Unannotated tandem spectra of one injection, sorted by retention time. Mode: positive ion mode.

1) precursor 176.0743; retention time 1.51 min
176.072	999
159.044	244
154.939	65
149.002	65
131.069	84
130.035	103
128.989	88
84.955	72

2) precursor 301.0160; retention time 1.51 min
301.018	93
260.986	149
223.057	268
222.061	278
221.058	999
204.026	129
187.095	142
186.091	275
185.082	126
155.124	93

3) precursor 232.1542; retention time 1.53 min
232.152	999
221.054	53
208.978	80
206.994	49
206.012	53
202.975	51
190.942	56
185.084	49
173.081	99
85.031	133

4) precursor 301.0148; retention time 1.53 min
301.015	205
223.055	176
222.065	99
221.058	999
206.030	39
186.091	334
185.081	398
160.093	43
140.993	44
107.060	39

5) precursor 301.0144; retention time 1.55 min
299.236	81
281.090	83
223.057	168
222.059	405
221.059	999
219.040	122
204.030	143
186.092	577
185.083	236
170.074	128

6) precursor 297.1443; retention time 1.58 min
297.146	999
291.028	98
275.255	91
272.878	95
255.130	165
250.923	98
211.137	91
192.100	414
143.074	95
100.966	84

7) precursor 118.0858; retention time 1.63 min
118.086	999
109.982	80

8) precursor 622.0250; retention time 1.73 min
622.030	999
541.012	62
540.009	86
475.985	83
404.291	57
333.947	69
331.951	108
309.958	54
290.927	56
213.917	78

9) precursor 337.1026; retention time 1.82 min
337.107	999
335.144	113
333.053	110
330.986	106
319.274	99
185.017	103
168.993	133
164.015	96
150.097	130
142.980	113

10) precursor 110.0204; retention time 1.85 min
99.012	328
98.016	106
96.009	802
87.004	999
86.979	109
86.006	91

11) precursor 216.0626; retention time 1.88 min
216.061	999
211.011	192
193.019	77
174.978	70
172.024	67
161.123	70
151.939	107
114.978	90
102.966	65
91.052	65

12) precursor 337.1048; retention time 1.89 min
337.104	999
328.110	95
296.056	85
287.165	135
259.986	112
226.980	88
220.091	95
220.000	85
208.994	88
91.055	98

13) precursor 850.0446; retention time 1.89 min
850.048	390
846.970	85
846.670	62
833.968	77
809.010	292
808.001	999
796.696	65
780.782	62
675.988	75
257.117	77

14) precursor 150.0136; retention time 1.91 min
150.012	999
147.035	87
139.044	78
133.971	107
132.003	165
131.929	145
128.020	124
106.024	58
105.032	99
90.062	124

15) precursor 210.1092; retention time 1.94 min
210.109	999
191.105	64
177.052	74
165.101	114
153.052	67
149.050	54
140.979	90
136.111	94
126.015	77
119.058	104

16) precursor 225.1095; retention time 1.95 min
225.108	999
191.106	83
182.954	102
167.108	106
161.973	79
159.973	197
145.101	129
119.067	114
118.038	110
113.960	136

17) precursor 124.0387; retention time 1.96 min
124.039	999
113.960	44

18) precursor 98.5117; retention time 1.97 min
96.008	999
88.021	282
87.002	744
86.005	358
78.001	262

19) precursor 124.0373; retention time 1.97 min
124.038	999
114.935	27
99.946	50
84.960	118
78.034	39

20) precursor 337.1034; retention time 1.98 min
337.105	999
329.878	166
316.012	180
277.052	102
265.147	162
169.918	153
121.069	102
118.076	134
113.984	111
76.039	185

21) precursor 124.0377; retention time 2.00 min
124.039	999
113.962	67
96.996	70
96.919	85
92.947	73

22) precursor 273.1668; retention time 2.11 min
273.170	999
248.105	94
244.977	90
238.032	147
235.066	86
231.094	90
214.999	98
181.073	82
176.992	82
125.091	98

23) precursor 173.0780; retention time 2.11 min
173.078	999
170.054	151
168.026	107
154.973	96
150.939	100
150.014	560
149.949	195
132.005	170
130.053	144
84.959	111

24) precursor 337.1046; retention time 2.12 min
337.104	999
301.100	125
297.011	138
283.094	142
259.324	151
257.157	125
234.012	134
217.037	142
205.004	129
196.215	121

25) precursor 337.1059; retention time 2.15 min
337.102	999
309.871	107
293.098	103
225.124	122
219.091	122
211.018	122
191.960	172
191.026	126
175.904	103
140.145	145

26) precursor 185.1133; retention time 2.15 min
185.113	999
181.121	82
179.974	47
167.988	48
163.934	51
163.114	238
160.969	77
146.042	76
143.999	51
117.979	69

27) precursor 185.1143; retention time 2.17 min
185.114	999
181.124	147
178.987	56
171.056	66
168.013	61
163.116	61
163.008	61
160.972	77
142.049	54
114.967	61

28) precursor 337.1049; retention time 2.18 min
337.105	999
335.021	154
317.215	136
313.999	154
299.014	154
221.968	159
200.855	127
196.035	118
179.017	118
103.081	177

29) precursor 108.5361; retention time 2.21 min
107.009	287
87.002	999
86.009	295

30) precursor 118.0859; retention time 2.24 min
118.086	999
90.904	34

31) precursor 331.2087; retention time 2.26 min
331.209	999
329.199	65
329.160	103
278.942	38
271.059	32
225.938	31
198.022	33
197.979	31
183.064	30
149.059	72

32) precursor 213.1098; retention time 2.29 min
213.110	999
207.059	81
149.939	85
147.992	72
143.998	241
143.956	98
131.922	78
125.987	211
102.970	85
84.960	172

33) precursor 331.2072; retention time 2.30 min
331.209	999
329.186	100
329.140	100
329.043	97
269.139	140
216.981	131
211.197	103
149.060	162
123.118	81
80.949	87

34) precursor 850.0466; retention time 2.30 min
847.215	85
829.518	101
809.004	349
808.005	999
806.438	91
655.960	89
543.922	82
299.923	85
220.965	80
120.085	82

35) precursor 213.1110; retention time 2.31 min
213.109	999
200.854	132
195.133	121
190.972	117
172.954	110
153.027	117
149.939	149
131.909	107
125.987	288
84.959	85

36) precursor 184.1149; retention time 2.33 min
184.116	999
177.983	153
163.112	281
161.099	271
159.969	253
141.961	391
131.972	213
113.963	271
97.969	206
81.068	141

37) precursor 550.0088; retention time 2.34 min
538.497	111
526.990	999
526.790	105
525.998	130
470.991	302
464.892	108
328.942	108
323.986	153
131.002	200
115.959	302

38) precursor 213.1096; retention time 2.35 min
213.109	999
202.033	116
172.958	245
167.009	137
156.012	178
149.940	137
146.977	116
143.998	253
132.011	124
102.973	216

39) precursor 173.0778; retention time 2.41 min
173.076	784
154.963	135
151.931	148
150.013	999
132.009	202
131.905	198
125.985	110
122.017	126
99.002	110
88.015	114

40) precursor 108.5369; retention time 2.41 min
105.015	350
99.007	506
98.016	389
96.014	895
95.048	234
90.902	428
87.004	999

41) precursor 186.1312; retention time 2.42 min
186.133	731
181.957	92
164.990	114
163.113	999
145.104	88
142.002	88
127.092	360
117.979	147
82.959	88
82.073	114

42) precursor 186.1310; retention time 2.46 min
186.132	741
181.126	342
164.115	293
163.114	999
163.045	133
162.998	120
135.086	142
127.091	222
75.027	226
75.012	155

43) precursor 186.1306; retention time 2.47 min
186.128	453
181.124	222
174.047	72
164.981	72
163.116	999
145.107	135
145.078	70
143.999	163
136.024	68
113.967	84

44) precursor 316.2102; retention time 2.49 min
289.000	123
285.011	111
240.794	132
204.086	646
158.083	293
149.057	817
144.065	999
131.979	157
122.064	123
116.070	268

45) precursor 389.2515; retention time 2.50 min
389.249	999
387.236	667
387.182	218
359.849	127
333.109	173
326.994	123
303.007	159
299.107	132
252.076	118
152.031	145

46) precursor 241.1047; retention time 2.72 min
241.105	999
231.057	55
225.962	57
216.993	76
216.950	88
209.033	64
193.011	52
173.064	52
164.075	76
125.107	76

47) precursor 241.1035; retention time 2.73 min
241.106	999
237.057	104
218.989	88
213.036	95
212.159	76
209.049	85
208.939	113
199.996	91
178.041	60
168.092	79

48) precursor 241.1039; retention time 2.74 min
241.107	999
230.982	136
224.947	68
201.141	75
200.994	49
165.083	117
139.051	106

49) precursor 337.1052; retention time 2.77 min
337.101	999
335.230	156
290.945	103
288.997	115
277.037	107
239.046	148
205.122	111
179.042	148
151.076	136
116.919	123

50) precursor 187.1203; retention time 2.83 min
187.119	999
183.007	104
163.962	118
154.946	122
153.956	101
149.006	118
147.026	104
142.995	111
123.015	122
88.955	118

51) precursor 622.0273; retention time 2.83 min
622.029	999
540.016	140
506.969	60
475.990	85
455.990	91
413.971	79
405.021	54
245.936	54
225.941	55
125.988	73

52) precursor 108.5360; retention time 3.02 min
99.514	111
98.511	999
98.012	94
97.516	94
88.511	131
87.003	87

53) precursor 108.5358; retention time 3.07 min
106.522	77
99.946	86
98.512	999
98.490	68
97.511	170
96.505	50
87.004	188
78.000	47

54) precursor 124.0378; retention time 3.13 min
124.038	999
122.015	64
113.969	33
99.949	81
84.958	55

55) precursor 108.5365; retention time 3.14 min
105.014	548
96.010	999
87.003	960
86.004	274

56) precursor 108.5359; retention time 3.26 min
105.030	193
96.005	161
95.029	161
87.005	999
86.006	644

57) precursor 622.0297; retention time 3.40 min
622.031	999
619.413	112
583.278	56
558.029	61
539.993	82
477.997	94
462.977	59
455.989	63
331.952	54
246.872	56

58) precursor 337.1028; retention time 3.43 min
337.106	999
315.025	148
313.942	162
293.032	139
284.146	125
277.816	130
249.998	166
218.061	134
210.013	166
197.892	139

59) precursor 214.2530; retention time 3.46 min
214.251	999
200.010	83
191.993	67
183.015	61
167.951	67
162.008	97
149.936	125
143.995	142
125.985	103
97.102	61

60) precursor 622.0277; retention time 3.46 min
622.027	999
558.016	156
539.995	122
462.517	87
393.972	73
347.979	59
299.247	69
285.951	89
254.922	77
233.936	75

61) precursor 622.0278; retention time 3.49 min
622.031	999
561.530	74
477.987	119
393.995	85
344.047	85
311.952	93
289.958	78
270.955	85
247.938	91
246.919	99

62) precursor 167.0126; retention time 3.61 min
167.009	95
161.985	70
152.043	171
149.009	151
143.995	999
125.985	758
125.958	166
84.958	407
79.046	70

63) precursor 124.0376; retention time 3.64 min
124.039	999
88.996	50
84.962	81
80.050	55

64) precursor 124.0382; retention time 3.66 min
124.040	999
95.051	49
90.932	44

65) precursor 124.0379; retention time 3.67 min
124.038	999
113.958	47

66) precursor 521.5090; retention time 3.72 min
507.497	177
498.991	102
441.269	71
433.406	67
396.862	63
286.971	79
191.951	67
185.074	116
184.074	999
125.000	128

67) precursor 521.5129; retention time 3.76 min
519.320	131
498.509	244
498.436	175
474.866	119
432.000	156
317.976	119
270.888	125
184.072	999
125.001	184
95.007	115

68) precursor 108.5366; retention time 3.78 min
105.015	999
96.008	830
88.024	384
87.001	353

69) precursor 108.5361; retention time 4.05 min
97.009	215
96.010	999
95.013	252
87.005	579

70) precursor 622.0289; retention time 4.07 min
622.030	999
455.983	122
455.031	83
319.248	90
311.931	85
288.958	129
256.150	88
250.919	97
194.973	85
164.940	81

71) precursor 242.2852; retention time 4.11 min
242.282	999
238.002	161
205.025	115
181.156	110
175.994	147
171.010	230
168.980	97
163.036	124
131.003	152
80.937	101

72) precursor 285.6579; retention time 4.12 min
282.991	692
277.152	640
268.158	640
266.943	871
240.103	999
207.140	563
178.985	717
167.038	794
147.107	717
80.950	640

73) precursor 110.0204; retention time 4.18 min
99.018	365
98.013	523
97.010	872
96.008	872
95.011	492
87.005	999

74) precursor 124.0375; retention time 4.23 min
124.041	999
116.968	93
113.965	64
97.987	131
84.961	121

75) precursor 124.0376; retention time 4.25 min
124.039	999
119.953	53
113.963	53
84.959	38
80.049	88

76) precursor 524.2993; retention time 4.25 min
524.293	855
522.360	398
508.006	271
498.505	339
463.225	279
340.296	605
339.289	978
265.261	284
184.073	999
106.050	372

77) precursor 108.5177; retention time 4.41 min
100.330	40
98.512	999
97.514	296
90.948	90
87.004	133

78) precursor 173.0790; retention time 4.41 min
173.079	999
169.999	111
167.006	138
158.066	99
151.945	158
150.014	648
133.933	103
132.002	276
131.932	276
115.075	134

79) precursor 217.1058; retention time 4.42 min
217.106	999
214.010	117
211.008	184
193.996	105
174.992	121
169.985	71
169.952	88
151.981	59
140.988	63
80.949	159

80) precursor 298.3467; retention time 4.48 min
298.348	999
296.251	62
293.071	70
255.999	86
220.963	59
153.048	67
152.970	65
146.997	70
129.057	73
107.087	92

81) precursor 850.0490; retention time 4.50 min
810.053	78
809.996	89
809.002	335
808.001	999
696.342	93
675.979	128
562.966	78
393.000	115
359.947	78
187.116	95

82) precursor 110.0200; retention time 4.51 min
110.019	612
99.034	143
99.013	194
96.008	520
90.900	214
87.005	999
86.007	347

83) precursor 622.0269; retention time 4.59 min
622.027	999
619.364	133
598.422	80
561.514	94
548.940	85
540.000	126
393.959	82
368.909	82
227.924	131
203.976	73

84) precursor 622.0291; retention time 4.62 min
622.028	999
572.578	57
558.016	86
540.001	121
519.381	59
494.962	59
415.983	68
393.963	56
285.958	56
252.934	105

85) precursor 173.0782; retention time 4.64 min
173.079	999
155.999	106
154.964	66
151.940	95
150.965	69
150.013	225
149.994	77
149.937	111
131.929	71
116.001	69

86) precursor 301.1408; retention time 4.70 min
301.139	999
299.352	69
296.117	118
261.183	104
259.975	69
254.245	123
253.079	67
245.084	80
132.970	59
107.074	72

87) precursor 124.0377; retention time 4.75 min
124.037	999
116.963	78

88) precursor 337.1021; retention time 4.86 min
337.102	999
315.061	91
299.136	108
294.135	98
281.054	88
214.884	88
179.090	98
167.064	95
156.080	125
136.091	98

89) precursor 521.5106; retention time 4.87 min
507.480	99
485.162	64
472.032	66
358.724	62
347.142	66
341.290	64
184.150	91
184.075	999
136.924	70
111.120	67

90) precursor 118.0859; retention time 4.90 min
118.086	999
97.014	37
91.054	27

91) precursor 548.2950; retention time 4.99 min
548.291	999
546.407	281
530.363	143
529.371	184
526.992	151
461.263	453
444.263	163
341.307	359
291.235	135
177.113	135

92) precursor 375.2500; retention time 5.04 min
375.248	999
349.982	87
344.964	78
336.934	84
302.180	92
301.021	73
299.052	106
289.092	78
249.111	76
235.226	78

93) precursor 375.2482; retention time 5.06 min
375.250	999
356.128	76
326.972	94
315.190	73
270.060	47
268.968	71
263.913	87
195.100	66
127.085	60
82.944	71

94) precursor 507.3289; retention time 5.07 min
507.325	999
475.510	68
450.490	73
440.914	73
417.410	116
410.177	77
394.900	77
367.323	77
187.035	73
104.100	73

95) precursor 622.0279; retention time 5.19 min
622.027	999
619.369	94
618.927	85
618.434	87
586.506	92
558.007	81
434.913	69
352.229	81
320.993	69
269.939	101

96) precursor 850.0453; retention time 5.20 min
850.056	233
809.008	183
808.001	999
695.152	73
675.979	151
610.899	83
528.886	70
351.975	80
320.985	73
248.914	120

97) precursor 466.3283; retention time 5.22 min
466.326	999
464.302	102
463.369	85
463.287	117
448.322	161
388.980	83
312.321	156
295.309	122
294.314	609
198.049	85

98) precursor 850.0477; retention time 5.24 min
850.035	446
809.011	236
807.997	999
675.977	196
635.960	108
571.963	122
479.533	91
452.860	85
419.972	85
291.016	88

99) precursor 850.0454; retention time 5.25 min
850.054	183
809.012	149
807.999	999
807.926	88
733.977	85
670.774	108
556.796	103
544.969	100
495.836	85
471.899	90

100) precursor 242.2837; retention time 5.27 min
242.282	999
218.882	28
218.089	97
200.199	266
200.172	76
172.081	53
129.039	74
86.104	65
84.079	37

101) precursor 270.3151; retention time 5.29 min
270.312	999
251.091	53
245.966	48
195.130	64
190.941	56
150.901	50
140.982	53
97.101	135
86.104	48
85.101	125

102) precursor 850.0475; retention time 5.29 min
850.047	411
810.019	66
809.004	92
807.999	999
675.984	195
586.951	66
530.872	70
292.063	63
140.071	105
135.009	63

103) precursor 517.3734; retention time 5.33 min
517.374	999
493.026	34
470.225	34
468.108	42
462.917	44
448.891	43
401.901	37
344.195	59
232.997	35
184.000	35

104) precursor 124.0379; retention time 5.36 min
124.039	999
113.965	104

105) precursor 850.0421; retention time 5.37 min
850.047	358
809.004	283
808.005	999
806.954	100
739.769	103
675.985	94
644.364	97
563.953	115
475.954	94
199.190	92

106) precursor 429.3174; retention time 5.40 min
429.319	999
393.913	72
375.054	75
352.794	80
316.943	75
292.953	72
289.173	89
273.954	75
169.010	98
110.020	95

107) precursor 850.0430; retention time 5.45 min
850.046	471
810.850	104
809.013	158
807.997	999
807.935	101
725.325	77
675.982	117
426.973	86
397.021	81
194.015	81

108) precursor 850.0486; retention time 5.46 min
850.046	315
809.002	135
808.000	999
807.914	130
806.964	79
694.000	104
675.977	122
640.911	81
564.968	89
129.102	76

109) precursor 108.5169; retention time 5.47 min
97.017	532
96.011	983
87.004	999

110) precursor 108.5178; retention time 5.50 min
105.011	629
98.015	684
96.004	555
95.029	426
87.002	999
79.939	407

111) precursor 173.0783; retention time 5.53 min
173.078	999
167.038	115
163.048	98
150.017	260
134.966	88
133.927	91
132.000	91
115.957	78
85.943	88
74.927	74

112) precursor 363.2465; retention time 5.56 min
363.251	999
330.107	143
285.103	127
278.782	159
256.891	107
246.091	191
241.019	135
238.976	127
238.095	123
205.081	119

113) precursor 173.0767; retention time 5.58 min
173.076	999
169.953	95
162.006	95
150.011	220
149.962	142
143.974	90
133.929	90
132.002	159
128.969	155
84.964	151

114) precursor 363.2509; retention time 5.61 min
363.251	999
346.157	129
313.077	108
306.244	94
304.901	98
291.007	105
228.054	105
214.872	101
204.044	101
169.985	98

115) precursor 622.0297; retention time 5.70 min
622.029	999
620.443	161
619.440	411
540.013	83
475.989	71
290.929	71
287.945	103
253.846	67
245.947	80
179.127	89

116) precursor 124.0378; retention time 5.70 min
124.039	999
115.964	61
113.965	168

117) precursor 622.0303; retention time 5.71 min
622.027	875
620.434	180
619.438	999
619.356	89
558.017	67
548.505	60
478.971	63
447.951	68
374.837	54
344.920	61

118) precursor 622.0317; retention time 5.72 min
622.030	999
620.442	364
619.441	951
568.350	69
563.843	59
540.015	67
533.902	63
330.928	65
244.989	61
125.991	69

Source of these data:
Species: Mus musculus
Mass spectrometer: Bruker impact HD (Q-TOF)
Sample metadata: time: embryonic day 17.5
Data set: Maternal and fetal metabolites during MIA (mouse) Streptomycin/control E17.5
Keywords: microbiome, fetomaternal, pregnancy, antibiotics
